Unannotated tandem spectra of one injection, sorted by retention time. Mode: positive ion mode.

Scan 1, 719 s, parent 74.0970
STRONG, >25%: 56.0502, 74.0970 | WEAK, <25%: 57.0342, 57.0705, 70.8937

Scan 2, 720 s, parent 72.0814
STRONG, >25%: 55.0550, 72.0813 | WEAK, <25%: 53.0393, 55.0186, 56.0502, 57.0580, 70.0657

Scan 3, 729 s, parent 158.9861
STRONG, >25%: 76.9334, 84.9601, 117.9596, 128.0193 | WEAK, <25%: 94.9439, 100.0246, 102.9705, 135.9701, 151.0351, 158.9859

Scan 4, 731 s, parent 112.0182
STRONG, >25%: 89.0023, 98.0076 | WEAK, <25%: 70.9424, 79.9972, 88.0046, 97.0098, 107.0126, 112.0182

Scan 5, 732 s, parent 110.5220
STRONG, >25%: 87.0045 | WEAK, <25%: 72.9377, 77.9993, 88.0046, 90.9481, 96.0097, 97.0099, 99.0137

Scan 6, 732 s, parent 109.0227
STRONG, >25%: 86.0068 | WEAK, <25%: 70.9422, 71.9409, 74.9981, 77.0015, 88.9527, 95.0120, 98.0138, 109.0226

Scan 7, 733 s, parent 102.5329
STRONG, >25%: 56.9655, 79.0183 | WEAK, <25%: 70.0132, 71.0000, 88.0236

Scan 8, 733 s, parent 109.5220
STRONG, >25%: 87.0044 | WEAK, <25%: 72.9377, 77.9992, 86.0067, 90.9482, 96.0096

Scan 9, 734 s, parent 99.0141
STRONG, >25%: 56.9654 | WEAK, <25%: 57.0454, 81.0454

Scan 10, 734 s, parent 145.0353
STRONG, >25%: 62.9297, 121.9662, 122.0193 | WEAK, <25%: 60.9872, 78.9974, 97.0079, 103.9558, 145.0350

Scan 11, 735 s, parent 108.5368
STRONG, >25%: 86.0068 | WEAK, <25%: 56.9654, 70.9423, 77.0016, 88.9526, 95.0120

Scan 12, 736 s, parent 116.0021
STRONG, >25%: 56.9655, 67.9355, 70.0657, 74.9381 | WEAK, <25%: 51.9407, 72.9377, 74.0240, 75.0018, 92.9484, 92.9995

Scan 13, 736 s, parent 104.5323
STRONG, >25%: 60.9583, 81.0148 | WEAK, <25%: 58.0658, 60.0815, 72.0095, 90.0199, 97.0082, 101.9846

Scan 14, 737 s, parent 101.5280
STRONG, >25%: 56.9654, 79.0183 | WEAK, <25%: 61.0078, 70.0131, 88.0235

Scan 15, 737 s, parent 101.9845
STRONG, >25%: 56.9655, 79.0184 | WEAK, <25%: 70.0131, 88.0235

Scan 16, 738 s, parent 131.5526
STRONG, >25%: 99.0035, 122.0193 | WEAK, <25%: 60.9871, 78.9976, 80.9931, 86.0969, 97.0079, 104.0089, 120.0236

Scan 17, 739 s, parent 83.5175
STRONG, >25%: 56.0502 | WEAK, <25%: 54.1832, 63.1744, 69.7168, 71.8787, 73.1279, 73.4808

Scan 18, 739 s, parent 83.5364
STRONG, >25%: 56.0501, 71.6741 | WEAK, <25%: 58.9980, 64.1070, 73.7571

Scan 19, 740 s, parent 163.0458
STRONG, >25%: 140.0297, 163.0457 | WEAK, <25%: 80.9455, 84.9601, 116.9663, 122.0192, 138.0342, 139.9822

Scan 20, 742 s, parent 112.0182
STRONG, >25%: 89.0023, 98.0076 | WEAK, <25%: 56.9656, 61.0405, 68.0081, 70.9422, 77.0133, 86.0185, 88.0046, 97.0097

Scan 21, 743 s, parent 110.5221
STRONG, >25%: 87.0045 | WEAK, <25%: 56.9655, 72.9376, 77.9992, 79.0183, 88.0046, 88.0235, 90.9481, 96.0096, 97.0098

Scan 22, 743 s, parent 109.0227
STRONG, >25%: 86.0068 | WEAK, <25%: 56.9655, 67.0548, 70.9423, 71.9407, 74.9981, 77.0015, 95.0120, 98.0138, 109.0224

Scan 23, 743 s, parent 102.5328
STRONG, >25%: 56.9655, 79.0184 | WEAK, <25%: 70.0131, 88.0236

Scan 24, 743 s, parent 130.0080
STRONG, >25%: 88.9530, 97.0079, 120.0237 | WEAK, <25%: 60.9584, 74.0242, 78.9975, 84.0448, 102.0133, 106.9634, 130.0078

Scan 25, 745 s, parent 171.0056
STRONG, >25%: 88.9530 | WEAK, <25%: 72.0450, 97.0079, 106.9634, 120.0237, 124.9738, 129.9792, 130.0079, 147.9895, 148.0182

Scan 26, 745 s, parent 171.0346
STRONG, >25%: 88.9529 | WEAK, <25%: 72.0449, 97.0079, 106.9633, 120.0237, 124.9736, 129.9791, 130.0078, 147.9895, 148.0181

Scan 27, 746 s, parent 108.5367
STRONG, >25%: 86.0068 | WEAK, <25%: 56.9655, 67.0549, 70.9423, 77.0016, 81.0706, 85.0073, 88.9528, 95.0120

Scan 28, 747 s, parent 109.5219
STRONG, >25%: 87.0044 | WEAK, <25%: 72.9376, 77.9992, 86.0068, 90.9480, 96.0096

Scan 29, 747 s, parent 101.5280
STRONG, >25%: 56.9655, 79.0183 | WEAK, <25%: 70.0131, 88.0235

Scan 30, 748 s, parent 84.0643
STRONG, >25%: 56.0502 | WEAK, <25%: 60.9584, 67.0548

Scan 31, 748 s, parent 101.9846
STRONG, >25%: 56.9655, 79.0184 | WEAK, <25%: 70.0131, 88.0236

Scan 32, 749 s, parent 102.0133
STRONG, >25%: 56.9655, 79.0184 | WEAK, <25%: 70.0131, 88.0235

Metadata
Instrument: Q Exactive Plus
Method: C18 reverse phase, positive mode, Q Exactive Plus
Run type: standard
Extract: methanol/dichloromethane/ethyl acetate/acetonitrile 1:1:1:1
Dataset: Universtiy of Oklahoma USA soils 2019
